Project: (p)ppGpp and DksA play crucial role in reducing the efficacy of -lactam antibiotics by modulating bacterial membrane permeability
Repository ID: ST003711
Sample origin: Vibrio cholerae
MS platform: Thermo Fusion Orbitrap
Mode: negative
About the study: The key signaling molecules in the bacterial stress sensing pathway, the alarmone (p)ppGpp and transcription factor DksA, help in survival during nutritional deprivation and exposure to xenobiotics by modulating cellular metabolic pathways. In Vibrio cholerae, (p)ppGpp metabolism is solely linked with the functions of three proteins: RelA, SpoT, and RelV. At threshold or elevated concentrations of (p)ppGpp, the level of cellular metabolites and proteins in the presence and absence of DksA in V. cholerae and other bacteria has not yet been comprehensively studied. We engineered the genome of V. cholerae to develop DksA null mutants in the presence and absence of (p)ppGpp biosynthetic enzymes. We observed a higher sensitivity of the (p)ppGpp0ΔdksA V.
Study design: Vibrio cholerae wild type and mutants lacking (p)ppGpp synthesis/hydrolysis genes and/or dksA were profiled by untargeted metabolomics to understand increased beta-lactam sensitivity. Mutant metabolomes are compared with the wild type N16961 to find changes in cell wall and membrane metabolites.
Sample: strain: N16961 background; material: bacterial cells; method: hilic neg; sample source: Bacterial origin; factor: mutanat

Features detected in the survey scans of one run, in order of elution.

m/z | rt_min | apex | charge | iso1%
576.8167 | 7.14 | 2.2e4 | - | -
386.8647 | 7.14 | 1.9e4 | - | -
143.9704 | 7.14 | 1.7e4 | - | -
484.8419 | 7.14 | 1.6e4 | - | -
160.9930 | 7.14 | 1.6e4 | - | -
664.7645 | 7.14 | 1.5e4 | - | -
742.7783 | 7.14 | 1.4e4 | - | -
156.4704 | 7.14 | 1.3e4 | - | -
428.8750 | 7.14 | 1.3e4 | - | -
212.9574 | 7.14 | 1.2e4 | - | -
230.9236 | 7.14 | 1.1e4 | - | -
380.8804 | 7.14 | 1.1e4 | - | -
256.9473 | 7.14 | 9.4e3 | - | -
760.7450 | 7.14 | 9.1e3 | - | -
370.8515 | 7.14 | 8.7e3 | - | -
580.8214 | 7.14 | 7.7e3 | - | -
430.8548 | 7.14 | 7.6e3 | - | -
528.8317 | 7.14 | 7.0e3 | - | -
156.9665 | 7.17 | 3.0e4 | - | -
157.0132 | 7.17 | 2.7e4 | - | -
264.9609 | 7.17 | 9.4e3 | - | -
180.0876 | 7.17 | 7.3e3 | - | -
314.9803 | 7.17 | 5.3e3 | - | -
224.9783 | 7.20 | 5.5e4 | - | -
338.9692 | 7.20 | 4.2e4 | - | -
128.0352 | 7.20 | 3.1e4 | - | -
240.9922 | 7.20 | 2.7e4 | - | -
133.0141 | 7.20 | 2.5e4 | - | -
532.9253 | 7.20 | 2.3e4 | - | -
171.0063 | 7.20 | 2.0e4 | - | -
420.9325 | 7.20 | 1.9e4 | - | -
224.1657 | 7.20 | 1.9e4 | - | -
322.0005 | 7.23 | 5.0e4 | - | -
346.9741 | 7.23 | 5.0e4 | - | -
576.9523 | 7.26 | 2.5e4 | - | -
232.9656 | 7.26 | 2.5e4 | - | -
84.9905 | 7.26 | 2.3e4 | - | -
364.9610 | 7.29 | 4.1e4 | - | -
320.9711 | 7.29 | 3.4e4 | - | -
260.9760 | 7.29 | 2.9e4 | - | -
143.9912 | 7.29 | 2.7e4 | - | -
102.9567 | 7.29 | 2.6e4 | - | -
386.9434 | 7.29 | 2.0e4 | - | -
468.9462 | 7.29 | 1.8e4 | - | -
740.9588 | 7.29 | 1.8e4 | - | -
606.9996 | 7.29 | 1.3e4 | - | -
141.1145 | 7.31 | 4.7e4 | - | -
710.4812 | 7.31 | 4.6e4 | - | -
198.9755 | 7.31 | 4.5e4 | - | -
912.9522 | 7.31 | 4.3e4 | - | -
446.9821 | 7.31 | 3.4e4 | - | -
348.9664 | 7.31 | 3.1e4 | - | -
802.9541 | 7.31 | 3.1e4 | - | -
755.9534 | 7.31 | 3.0e4 | - | -
266.9631 | 7.31 | 2.7e4 | - | -
682.9739 | 7.31 | 2.6e4 | 1 | 53
484.9778 | 7.31 | 2.5e4 | - | -
414.0068 | 7.31 | 2.5e4 | - | -
446.9640 | 7.31 | 2.3e4 | - | -
640.9627 | 7.31 | 2.3e4 | - | -
606.9710 | 7.31 | 2.3e4 | - | -
496.0096 | 7.31 | 1.8e4 | - | -
140.9823 | 7.31 | 1.5e4 | - | -
234.9814 | 7.31 | 1.3e4 | - | -
100.0095 | 7.31 | 1.3e4 | - | -
282.9759 | 7.34 | 5.5e4 | - | -
687.0076 | 7.34 | 4.9e4 | - | -
743.9730 | 7.34 | 4.4e4 | - | -
688.9738 | 7.34 | 4.1e4 | - | -
620.9679 | 7.34 | 4.0e4 | - | -
872.0389 | 7.34 | 3.7e4 | - | -
803.9623 | 7.34 | 3.7e4 | - | -
545.9727 | 7.34 | 3.7e4 | - | -
598.9551 | 7.34 | 3.6e4 | 1 | 45
714.9550 | 7.34 | 3.5e4 | - | -
647.9725 | 7.34 | 3.5e4 | - | -
166.9937 | 7.34 | 3.5e4 | - | -
831.0356 | 7.34 | 3.1e4 | - | -
225.1109 | 7.34 | 2.9e4 | - | -
884.9564 | 7.34 | 2.8e4 | - | -
314.9690 | 7.34 | 2.8e4 | - | -
550.9494 | 7.34 | 2.7e4 | - | -
402.9744 | 7.34 | 2.7e4 | - | -
830.9492 | 7.34 | 2.6e4 | - | -
512.9724 | 7.34 | 2.6e4 | - | -
141.0541 | 7.34 | 2.6e4 | - | -
628.9659 | 7.34 | 2.5e4 | - | -
528.9674 | 7.34 | 2.4e4 | - | -
639.9566 | 7.34 | 2.4e4 | - | -
954.0414 | 7.34 | 2.3e4 | - | -
751.9832 | 7.34 | 2.2e4 | - | -
785.4768 | 7.34 | 2.1e4 | - | -
546.9625 | 7.34 | 2.0e4 | - | -
676.9936 | 7.34 | 2.0e4 | - | -
140.9873 | 7.34 | 1.9e4 | - | -
430.9692 | 7.34 | 1.9e4 | - | -
316.9844 | 7.34 | 1.8e4 | - | -
554.4903 | 7.34 | 1.8e4 | - | -
666.9424 | 7.34 | 1.8e4 | - | -
904.9863 | 7.34 | 1.7e4 | - | -
126.9832 | 7.34 | 1.6e4 | - | -
837.9559 | 7.34 | 1.6e4 | - | -
697.9572 | 7.34 | 1.3e4 | - | -
594.9899 | 7.37 | 5.2e4 | 2 | 42
141.1157 | 7.37 | 4.9e4 | - | -
368.9769 | 7.37 | 3.8e4 | - | -
567.9856 | 7.37 | 3.1e4 | - | -
141.0867 | 7.37 | 3.0e4 | - | -
600.9706 | 7.37 | 2.9e4 | - | -
866.9776 | 7.37 | 2.7e4 | - | -
967.9692 | 7.37 | 2.2e4 | - | -
140.9914 | 7.37 | 2.2e4 | - | -
948.9817 | 7.37 | 2.0e4 | - | -
685.9762 | 7.37 | 1.8e4 | - | -
200.9725 | 7.37 | 1.8e4 | - | -
194.9887 | 7.40 | 5.4e4 | - | -
305.0890 | 7.40 | 5.0e4 | - | -
282.9579 | 7.40 | 4.9e4 | - | -
843.0169 | 7.40 | 4.5e4 | - | -
635.9916 | 7.40 | 4.5e4 | - | -
878.9595 | 7.40 | 4.5e4 | - | -
669.4794 | 7.40 | 4.3e4 | - | -
223.0611 | 7.40 | 4.2e4 | - | -
813.9956 | 7.40 | 3.9e4 | 2 | 98
577.0097 | 7.40 | 3.8e4 | - | -
691.4920 | 7.40 | 3.8e4 | - | -
862.5067 | 7.40 | 3.6e4 | - | -
796.9567 | 7.40 | 3.6e4 | - | -
306.4452 | 7.40 | 3.5e4 | - | -
825.9766 | 7.40 | 3.5e4 | - | -
304.9612 | 7.40 | 3.5e4 | - | -
732.4939 | 7.40 | 3.4e4 | - | -
575.4958 | 7.40 | 3.4e4 | - | -
303.6114 | 7.40 | 3.3e4 | - | -
925.0193 | 7.40 | 3.1e4 | - | -
387.1205 | 7.40 | 3.0e4 | - | -
222.9812 | 7.40 | 2.9e4 | - | -
512.9866 | 7.40 | 2.9e4 | - | -
942.9987 | 7.40 | 2.7e4 | - | -
528.9851 | 7.40 | 2.7e4 | - | -
385.0086 | 7.40 | 2.6e4 | - | -
610.9879 | 7.40 | 2.6e4 | - | -
222.1370 | 7.40 | 2.4e4 | - | -
960.9622 | 7.40 | 2.3e4 | - | -
691.2094 | 7.40 | 2.3e4 | - | -
504.9713 | 7.40 | 2.3e4 | - | -
748.9452 | 7.40 | 2.0e4 | - | -
386.9366 | 7.40 | 1.8e4 | - | -
171.0275 | 7.40 | 1.7e4 | - | -
770.9780 | 7.40 | 1.7e4 | - | -
695.9634 | 7.40 | 1.6e4 | - | -
886.4689 | 7.40 | 1.5e4 | - | -
673.9503 | 7.40 | 1.5e4 | - | -
538.9652 | 7.40 | 1.5e4 | - | -
533.9925 | 7.43 | 5.4e4 | - | -
802.0144 | 7.43 | 5.0e4 | - | -
142.9959 | 7.43 | 4.7e4 | - | -
141.4620 | 7.43 | 4.3e4 | - | -
780.5034 | 7.43 | 4.2e4 | 2 | 54
576.9980 | 7.43 | 4.2e4 | - | -
751.4819 | 7.43 | 4.1e4 | - | -
784.9753 | 7.43 | 4.0e4 | - | -
897.5304 | 7.43 | 4.0e4 | - | -
891.5274 | 7.43 | 4.0e4 | - | -
833.4855 | 7.43 | 3.9e4 | - | -
895.9993 | 7.43 | 3.8e4 | - | -
628.4779 | 7.43 | 3.8e4 | - | -
673.0286 | 7.43 | 3.7e4 | - | -
884.0177 | 7.43 | 3.5e4 | - | -
915.4891 | 7.43 | 3.0e4 | - | -
764.9767 | 7.43 | 2.9e4 | - | -
955.9887 | 7.43 | 2.7e4 | - | -
389.0599 | 7.43 | 2.7e4 | - | -
729.9750 | 7.43 | 2.4e4 | - | -
553.0119 | 7.43 | 2.3e4 | - | -
756.0404 | 7.43 | 2.2e4 | - | -
82.0031 | 7.43 | 2.2e4 | - | -
920.5498 | 7.43 | 2.1e4 | - | -
919.9598 | 7.43 | 2.0e4 | - | -
127.0190 | 7.43 | 1.9e4 | - | -
985.5117 | 7.43 | 1.6e4 | - | -
577.5661 | 7.43 | 1.4e4 | - | -
661.9693 | 7.46 | 5.2e4 | - | -
746.9878 | 7.46 | 5.0e4 | - | -
140.9183 | 7.46 | 4.7e4 | - | -
632.9521 | 7.46 | 3.4e4 | - | -
787.9882 | 7.46 | 3.4e4 | - | -
721.9597 | 7.46 | 3.4e4 | - | -
664.9838 | 7.46 | 3.4e4 | - | -
705.9863 | 7.46 | 3.2e4 | - | -
676.9644 | 7.46 | 2.7e4 | - | -
140.9749 | 7.46 | 2.5e4 | - | -
140.9467 | 7.46 | 2.5e4 | - | -
942.9411 | 7.46 | 2.4e4 | - | -
140.9773 | 7.46 | 2.4e4 | - | -
966.9602 | 7.46 | 2.2e4 | - | -
141.0606 | 7.46 | 2.1e4 | - | -
141.2011 | 7.46 | 1.8e4 | - | -
565.9693 | 7.46 | 1.8e4 | - | -
140.0084 | 7.46 | 1.7e4 | - | -
141.0555 | 7.46 | 1.3e4 | - | -
322.9952 | 7.49 | 4.0e4 | - | -
658.9554 | 7.49 | 3.3e4 | - | -
346.9741 | 7.49 | 2.2e4 | - | -
500.9772 | 7.49 | 2.1e4 | - | -
418.9743 | 7.49 | 2.0e4 | - | -
630.9603 | 7.49 | 1.9e4 | - | -
518.9678 | 7.49 | 1.6e4 | - | -
548.9573 | 7.52 | 1.8e4 | - | -
344.9584 | 7.55 | 5.3e4 | - | -
466.9538 | 7.55 | 2.0e4 | - | -
204.9707 | 7.55 | 1.9e4 | - | -
238.9682 | 7.55 | 1.8e4 | - | -
304.9400 | 7.55 | 8.7e3 | - | -
156.9649 | 7.55 | 5.6e3 | - | -
220.9446 | 7.58 | 2.9e4 | - | -
302.9478 | 7.58 | 2.3e4 | - | -
384.9509 | 7.58 | 2.1e4 | - | -
100.9854 | 7.58 | 1.7e4 | - | -
524.9387 | 7.58 | 1.6e4 | - | -
74.9617 | 7.58 | 1.5e4 | - | -
402.9169 | 7.58 | 1.3e4 | - | -
484.9198 | 7.58 | 1.2e4 | - | -
566.9231 | 7.58 | 1.2e4 | - | -
482.9280 | 7.58 | 1.2e4 | - | -
458.9669 | 7.58 | 1.2e4 | - | -
630.9028 | 7.58 | 9.8e3 | - | -
101.9807 | 7.58 | 8.7e3 | - | -
466.8966 | 7.58 | 8.6e3 | - | -
564.9312 | 7.58 | 8.0e3 | - | -
646.9343 | 7.58 | 8.0e3 | - | -
450.9228 | 7.58 | 7.7e3 | - | -
248.9396 | 7.58 | 7.3e3 | - | -
622.8325 | 7.58 | 6.7e3 | - | -
336.9712 | 7.58 | 6.1e3 | - | -
338.9425 | 7.58 | 5.7e3 | - | -
264.9534 | 7.58 | 5.7e3 | - | -
524.9129 | 7.58 | 5.1e3 | - | -
286.9166 | 7.58 | 5.0e3 | - | -
442.9355 | 7.61 | 1.7e4 | - | -
336.9453 | 7.61 | 1.6e4 | - | -
320.9139 | 7.61 | 1.4e4 | - | -
374.2451 | 7.61 | 1.4e4 | - | -
118.9516 | 7.61 | 1.3e4 | - | -
400.9249 | 7.61 | 1.1e4 | - | -
582.8971 | 7.61 | 1.1e4 | - | -
302.8905 | 7.61 | 7.5e3 | - | -
240.9079 | 7.61 | 7.5e3 | - | -
418.9485 | 7.61 | 7.5e3 | - | -
346.9285 | 7.61 | 6.9e3 | - | -
278.9034 | 7.61 | 6.9e3 | - | -
606.8589 | 7.61 | 6.4e3 | - | -
76.9588 | 7.61 | 6.2e3 | - | -
404.9142 | 7.61 | 6.0e3 | - | -
180.8397 | 7.61 | 5.9e3 | - | -
482.8704 | 7.61 | 5.4e3 | - | -
360.9709 | 7.61 | 5.1e3 | - | -
125.0430 | 7.64 | 5.3e4 | - | -
116.9284 | 7.64 | 2.1e4 | - | -
146.9658 | 7.64 | 7.4e3 | - | -
458.8834 | 7.64 | 7.1e3 | - | -
540.8868 | 7.64 | 6.4e3 | - | -
196.9001 | 7.64 | 5.8e3 | - | -
556.8605 | 7.64 | 5.3e3 | - | -
524.8552 | 7.64 | 5.0e3 | - | -
140.0352 | 7.64 | 4.9e3 | - | -
516.9255 | 7.64 | 4.8e3 | - | -
94.9249 | 7.67 | 2.3e4 | - | -
238.9108 | 7.67 | 2.2e4 | - | -
376.9637 | 7.67 | 2.0e4 | - | -
318.9218 | 7.67 | 1.7e4 | - | -
154.0621 | 7.67 | 1.4e4 | - | -
418.8909 | 7.67 | 1.2e4 | - | -
540.9126 | 7.67 | 1.1e4 | - | -
434.9223 | 7.67 | 9.2e3 | - | -
376.8805 | 7.67 | 7.4e3 | - | -
322.9112 | 7.67 | 6.6e3 | - | -
638.8898 | 7.67 | 6.5e3 | - | -
580.9051 | 7.67 | 5.6e3 | - | -
478.9121 | 7.67 | 5.4e3 | - | -
680.8747 | 7.67 | 5.0e3 | - | -
360.9324 | 7.70 | 2.5e4 | - | -
259.0226 | 7.70 | 1.2e4 | - | -
516.8678 | 7.70 | 1.2e4 | - | -
119.9468 | 7.70 | 1.1e4 | - | -
598.8712 | 7.70 | 9.7e3 | - | -
500.8938 | 7.70 | 8.9e3 | - | -
298.9318 | 7.70 | 7.6e3 | - | -
220.8873 | 7.70 | 7.1e3 | - | -
128.9594 | 7.70 | 7.1e3 | - | -
354.9166 | 7.70 | 5.9e3 | - | -
380.9350 | 7.70 | 5.7e3 | - | -
171.0063 | 7.70 | 5.5e3 | - | -
502.8915 | 7.70 | 5.5e3 | - | -
312.9009 | 7.70 | 5.3e3 | - | -
540.8293 | 7.70 | 5.3e3 | - | -
394.8462 | 7.70 | 5.1e3 | - | -
380.8895 | 7.70 | 4.9e3 | - | -
134.0471 | 7.73 | 4.3e4 | - | -
254.9422 | 7.73 | 1.4e4 | - | -
622.9159 | 7.73 | 7.7e3 | - | -
498.9021 | 7.73 | 7.5e3 | - | -
400.8675 | 7.73 | 7.3e3 | - | -
143.9154 | 7.73 | 6.4e3 | - | -
256.9394 | 7.73 | 5.9e3 | - | -
654.7803 | 7.73 | 5.1e3 | - | -
176.8433 | 7.75 | 1.7e4 | - | -
416.8989 | 7.75 | 9.3e3 | - | -
294.8773 | 7.75 | 8.2e3 | - | -
134.8648 | 7.75 | 6.5e3 | - | -
274.8874 | 7.75 | 6.3e3 | - | -
474.8575 | 7.75 | 6.1e3 | - | -
296.9527 | 7.75 | 6.0e3 | - | -
194.9058 | 7.75 | 5.6e3 | - | -
336.8880 | 7.78 | 1.9e4 | - | -
78.9589 | 7.78 | 1.4e4 | - | -
158.9949 | 7.78 | 1.4e4 | - | -
434.8647 | 7.78 | 1.1e4 | - | -
180.8399 | 7.78 | 9.9e3 | - | -
229.0120 | 7.78 | 7.2e3 | - | -
280.9085 | 7.78 | 5.5e3 | - | -
314.8407 | 7.78 | 5.4e3 | - | -
410.8778 | 7.78 | 4.9e3 | - | -
390.2945 | 7.81 | 1.2e4 | - | -
396.9089 | 7.81 | 6.8e3 | - | -
426.8518 | 7.81 | 6.5e3 | - | -
494.8208 | 7.81 | 5.5e3 | - | -
654.8381 | 7.81 | 5.3e3 | - | -
169.0869 | 7.81 | 5.2e3 | - | -
352.9193 | 7.84 | 1.6e4 | - | -
450.8963 | 7.84 | 1.0e4 | - | -
146.0457 | 7.84 | 9.8e3 | - | -
556.8867 | 7.84 | 8.8e3 | - | -
328.8748 | 7.84 | 7.4e3 | - | -
518.8655 | 7.84 | 7.4e3 | - | -
280.9274 | 7.84 | 7.1e3 | - | -
330.8720 | 7.84 | 5.5e3 | - | -
230.8976 | 7.84 | 5.0e3 | - | -
130.0872 | 7.87 | 2.4e4 | - | -
417.3224 | 7.87 | 2.0e4 | - | -
294.9606 | 7.87 | 1.8e4 | - | -
474.9407 | 7.87 | 9.0e3 | - | -
314.9059 | 7.87 | 8.6e3 | - | -
490.8315 | 7.87 | 8.0e3 | - | -
534.8394 | 7.87 | 6.6e3 | - | -
214.8663 | 7.87 | 6.4e3 | - | -
494.8860 | 7.87 | 5.7e3 | - | -
420.8884 | 7.87 | 4.9e3 | - | -
98.9667 | 7.90 | 4.8e4 | - | -
236.9186 | 7.90 | 2.4e4 | - | -
510.7948 | 7.90 | 6.4e3 | - | -
572.8345 | 7.90 | 5.4e3 | - | -
144.1110 | 7.93 | 3.7e4 | - | -
92.9278 | 7.93 | 3.6e4 | - | -
458.9095 | 7.93 | 1.4e4 | - | -
232.9755 | 7.93 | 9.9e3 | - | -
166.0509 | 7.93 | 8.5e3 | - | -
614.8454 | 7.93 | 8.3e3 | - | -
492.8233 | 7.93 | 6.5e3 | - | -
162.9398 | 7.93 | 5.8e3 | - | -
154.9750 | 7.93 | 5.4e3 | - | -
276.9499 | 7.93 | 5.1e3 | - | -
338.9889 | 7.96 | 2.7e4 | - | -
256.8821 | 7.96 | 1.2e4 | - | -
514.8760 | 7.96 | 6.0e3 | - | -
498.8445 | 7.96 | 4.9e3 | - | -
134.8945 | 7.99 | 3.7e4 | - | -
230.8403 | 7.99 | 1.3e4 | - | -
532.8418 | 7.99 | 1.2e4 | - | -
338.8852 | 7.99 | 8.8e3 | - | -
312.8435 | 7.99 | 7.7e3 | - | -
436.8625 | 7.99 | 5.7e3 | - | -
121.0391 | 7.99 | 5.4e3 | - | -
278.9293 | 8.02 | 4.3e4 | - | -
254.8848 | 8.02 | 2.7e4 | - | -
334.8958 | 8.02 | 1.6e4 | - | -
632.8167 | 8.02 | 5.6e3 | - | -
119.0249 | 8.02 | 5.5e3 | - | -
412.8178 | 8.02 | 5.3e3 | - | -
210.9316 | 8.02 | 5.1e3 | - | -
135.0310 | 8.02 | 5.0e3 | - | -
592.7981 | 8.02 | 5.0e3 | - | -
92.9278 | 8.05 | 3.2e4 | - | -
212.8741 | 8.05 | 1.0e4 | - | -
372.8645 | 8.05 | 5.9e3 | - | -
354.8411 | 8.05 | 5.8e3 | - | -
214.9495 | 8.05 | 5.1e3 | - | -
108.9018 | 8.08 | 3.4e4 | - | -
310.8513 | 8.08 | 1.3e4 | - | -
392.8545 | 8.08 | 9.9e3 | - | -
154.9281 | 8.08 | 8.0e3 | - | -
191.0197 | 8.08 | 5.7e3 | - | -
474.8001 | 8.08 | 5.3e3 | - | -
270.9161 | 8.11 | 1.4e4 | - | -
132.8677 | 8.11 | 8.6e3 | - | -
508.7975 | 8.11 | 7.4e3 | - | -
410.8202 | 8.14 | 6.7e3 | - | -
476.8814 | 8.14 | 5.6e3 | - | -
572.7770 | 8.14 | 5.3e3 | - | -
115.0399 | 8.17 | 3.7e4 | - | -
